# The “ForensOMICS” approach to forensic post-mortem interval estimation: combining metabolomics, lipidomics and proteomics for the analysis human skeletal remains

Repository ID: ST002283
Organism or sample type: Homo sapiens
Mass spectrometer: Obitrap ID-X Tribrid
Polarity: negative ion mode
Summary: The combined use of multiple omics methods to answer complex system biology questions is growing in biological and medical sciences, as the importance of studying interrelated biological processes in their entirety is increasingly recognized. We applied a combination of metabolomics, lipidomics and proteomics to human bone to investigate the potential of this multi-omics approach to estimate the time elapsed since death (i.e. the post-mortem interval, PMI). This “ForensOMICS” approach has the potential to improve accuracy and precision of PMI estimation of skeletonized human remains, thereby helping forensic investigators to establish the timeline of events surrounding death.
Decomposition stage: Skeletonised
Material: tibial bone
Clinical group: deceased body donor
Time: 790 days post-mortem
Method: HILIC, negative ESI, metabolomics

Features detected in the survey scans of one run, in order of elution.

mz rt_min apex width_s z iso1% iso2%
832.563 7.79 3.1e4 11 - - -
658.560 7.79 2.8e4 5 - - -
724.870 7.79 2.7e4 4 - - -
1136.006 7.80 5.3e4 4 1 92 -
556.878 7.80 3.1e4 11 - - -
574.847 7.80 2.8e4 7 - - -
799.427 7.80 2.8e4 7 - - -
506.860 7.80 2.8e4 5 - - -
515.894 7.80 2.6e4 4 - - -
706.817 7.80 2.2e4 4 - - -
640.837 7.81 5.6e4 7 - - -
1101.012 7.83 5.9e4 7 - - -
648.536 7.83 4.5e4 4 - - -
873.667 7.83 4.0e4 7 1 79 -
444.890 7.83 2.5e4 6 - - -
866.591 7.83 2.2e4 5 - - -
647.534 7.84 6.5e4 6 - - -
698.583 7.84 6.0e4 7 1 52 49
676.392 7.84 4.3e4 8 - - -
877.550 7.84 3.9e4 6 1 69 -
644.442 7.84 3.7e4 5 - - -
780.564 7.84 3.6e4 10 - - -
1101.382 7.84 3.0e4 7 - - -
886.460 7.84 2.9e4 8 1 65 -
920.597 7.84 2.5e4 7 - - -
383.144 7.84 2.5e4 5 - - -
720.506 7.84 2.2e4 4 - - -
767.464 7.85 1.1e5 7 1 45 -
1127.028 7.85 1.1e5 3 - - -
753.545 7.85 7.5e4 10 1 64 -
903.438 7.85 6.4e4 7 1 52 -
519.388 7.85 5.9e4 12 1 35 -
869.760 7.85 5.7e4 4 1 70 -
791.607 7.85 3.9e4 7 - - -
893.409 7.85 3.6e4 6 - - -
757.434 7.85 3.3e4 7 1 46 -
846.417 7.85 3.3e4 9 1 65 -
702.536 7.85 3.2e4 5 - - -
830.588 7.85 2.9e4 4 - - -
822.657 7.85 2.7e4 4 - - -
735.433 7.85 2.7e4 6 - - -
716.466 7.85 2.6e4 5 - - -
489.342 7.85 2.5e4 8 - - -
941.799 7.85 2.4e4 4 - - -
1034.399 7.85 2.4e4 6 - - -
674.501 7.85 2.4e4 4 - - -
748.553 7.86 1.1e5 4 1 71 26
897.421 7.86 1.0e5 7 - - -
836.616 7.86 8.7e4 6 1 41 -
1102.004 7.86 7.9e4 4 1 67 26
983.846 7.86 7.7e4 4 1 61 33
1149.994 7.86 6.8e4 4 1 78 36
879.661 7.86 5.7e4 7 1 40 -
820.592 7.86 5.7e4 4 1 57 -
725.603 7.86 4.8e4 5 1 47 -
667.446 7.86 4.4e4 6 - - -
819.405 7.86 4.3e4 7 1 44 -
663.430 7.86 4.0e4 5 - - -
411.268 7.86 4.0e4 7 - - -
745.469 7.86 3.2e4 5 - - -
831.439 7.86 3.1e4 5 - - -
561.302 7.86 2.9e4 7 - - -
608.319 7.86 2.8e4 9 - - -
937.824 7.86 2.7e4 5 1 53 -
495.362 7.86 2.4e4 4 - - -
773.576 7.86 2.4e4 4 - - -
813.457 7.86 2.4e4 5 - - -
651.368 7.86 2.4e4 9 - - -
871.407 7.86 2.4e4 4 - - -
835.451 7.87 9.9e4 7 1 49 -
601.476 7.87 6.6e4 4 1 47 -
605.474 7.87 6.5e4 5 1 57 -
673.461 7.87 6.3e4 5 1 33 -
605.334 7.87 5.2e4 10 - - -
919.597 7.87 4.9e4 5 - - -
825.423 7.87 4.1e4 7 1 41 -
803.420 7.87 3.8e4 5 - - -
677.482 7.87 3.8e4 5 1 64 -
661.478 7.87 2.8e4 4 - - -
847.652 7.87 2.7e4 7 - - -
731.329 7.87 2.5e4 22 - - -
689.448 7.88 9.2e4 7 1 46 50
621.461 7.88 7.3e4 7 1 45 35
965.408 7.88 6.5e4 7 1 48 -
1033.395 7.88 5.1e4 6 - - -
607.456 7.88 3.6e4 4 - - -
477.341 7.88 3.4e4 23 - - -
955.378 7.88 3.1e4 7 - - -
959.390 7.88 2.9e4 7 - - -
887.392 7.88 2.8e4 8 - - -
891.403 7.88 2.8e4 7 1 50 -
597.427 7.88 2.5e4 4 - - -
1039.412 7.88 2.5e4 7 - - -
701.537 7.88 2.4e4 4 - - -
417.285 7.88 2.4e4 6 - - -
438.287 7.88 2.2e4 22 - - -
830.438 7.89 7.1e4 7 - - -
844.413 7.89 5.2e4 9 1 80 -
898.425 7.89 4.7e4 7 - - -
797.398 7.89 4.1e4 9 - - -
755.351 7.89 3.7e4 7 1 57 -
753.413 7.89 2.3e4 5 - - -
971.425 7.90 4.1e4 7 - - -
906.631 7.90 4.0e4 5 1 46 34
658.364 7.90 2.7e4 9 - - -
1027.378 7.90 2.3e4 10 - - -
924.651 7.91 4.4e4 6 1 67 -
760.578 7.91 2.7e4 15 - - -
412.121 7.92 5.4e4 48 - - -
356.279 7.93 9.6e4 5 1 28 -
759.575 7.94 5.3e4 11 - - -
531.440 7.94 4.4e4 5 - - -
841.640 7.97 5.3e4 6 1 55 -
706.817 7.97 2.4e4 6 - - -
637.322 7.97 2.4e4 42 - - -
816.628 7.99 2.3e4 5 - - -
703.534 8.00 8.8e4 6 1 39 -
671.581 8.00 4.5e4 5 1 56 -
893.410 8.00 2.5e4 6 - - -
890.637 8.01 2.5e4 4 - - -
790.595 8.01 2.4e4 5 - - -
613.514 8.02 1.0e5 5 - - -
599.478 8.02 7.6e4 5 - - -
471.383 8.02 6.9e4 5 1 41 -
710.501 8.02 4.7e4 5 1 60 -
709.361 8.02 4.4e4 26 - - -
815.625 8.02 4.0e4 7 - - -
836.454 8.02 2.6e4 6 - - -
749.554 8.02 2.3e4 2 - - -
761.447 8.02 7.2e4 6 - - -
862.639 8.02 4.4e4 6 1 73 -
967.815 8.02 4.2e4 5 1 88 -
383.145 8.02 2.4e4 30 - - -
1009.861 8.03 1.1e5 5 1 85 26
1103.028 8.03 6.8e4 3 1 99 -
597.501 8.03 3.5e4 5 - - -
612.388 8.03 2.8e4 5 - - -
833.719 8.03 2.2e4 7 - - -
1114.021 8.05 6.0e4 3 1 68 63
618.444 8.05 5.8e4 5 1 42 98
818.589 8.05 5.2e4 5 1 47 46
696.505 8.05 5.0e4 5 1 54 -
678.532 8.05 4.8e4 5 1 62 -
695.502 8.05 4.5e4 5 - - -
650.501 8.05 4.5e4 4 - - -
614.516 8.05 3.3e4 5 - - -
750.589 8.05 3.1e4 5 1 50 -
370.159 8.05 3.0e4 8 - - -
600.484 8.05 2.3e4 4 - - -
571.495 8.05 8.8e4 4 1 30 -
634.539 8.05 5.2e4 12 - - -
725.606 8.05 4.7e4 6 1 49 -
730.328 8.05 3.9e4 8 - - -
538.517 8.05 3.1e4 5 - - -
697.409 8.05 3.0e4 26 - - -
771.612 8.05 2.5e4 3 - - -
624.510 8.05 2.3e4 16 - - -
654.566 8.06 2.9e4 7 1 57 -
591.461 8.07 5.2e4 5 1 49 -
608.451 8.07 4.0e4 4 1 53 -
705.438 8.07 3.7e4 4 - - -
598.514 8.07 2.9e4 3 - - -
706.441 8.07 2.7e4 4 - - -
377.294 8.07 2.7e4 15 - - -
644.537 8.07 2.3e4 7 - - -
581.432 8.08 8.2e4 5 1 37 38
534.282 8.08 3.2e4 64 - - -
683.504 8.08 2.6e4 12 - - -
469.127 8.08 2.5e4 33 - - -
618.521 8.09 8.4e4 5 1 43 33
645.540 8.09 4.4e4 5 - - -
607.324 8.09 2.6e4 54 - - -
491.399 8.09 2.3e4 4 - - -
742.529 8.10 2.3e4 6 - - -
635.526 8.11 7.0e4 10 1 65 -
657.505 8.11 4.1e4 7 - - -
1191.277 8.12 7.6e4 5 1 83 74
798.423 8.12 6.3e4 61 - - -
583.511 8.12 4.9e4 5 - - -
656.823 8.12 3.0e4 12 - - -
598.853 8.12 2.7e4 15 - - -
730.574 8.12 2.6e4 4 - - -
725.492 8.12 2.2e4 5 - - -
1165.256 8.13 1.1e5 5 1 75 54
740.603 8.13 5.5e4 4 1 45 -
708.824 8.13 5.2e4 15 - - -
968.676 8.13 3.4e4 5 1 52 -
500.850 8.13 3.4e4 6 - - -
509.350 8.14 1.0e5 70 - - -
1164.258 8.14 7.2e4 4 - - -
1190.275 8.14 6.2e4 4 - - -
1163.257 8.14 5.8e4 5 - - -
930.777 8.14 2.4e4 4 - - -
400.907 8.15 2.4e4 38 - - -
697.574 8.15 2.4e4 9 - - -
631.601 8.16 5.8e4 5 1 54 -
380.271 8.16 5.5e4 64 - - -
632.442 8.16 4.1e4 4 - - -
556.877 8.16 3.1e4 50 - - -
361.124 8.16 2.9e4 35 - - -
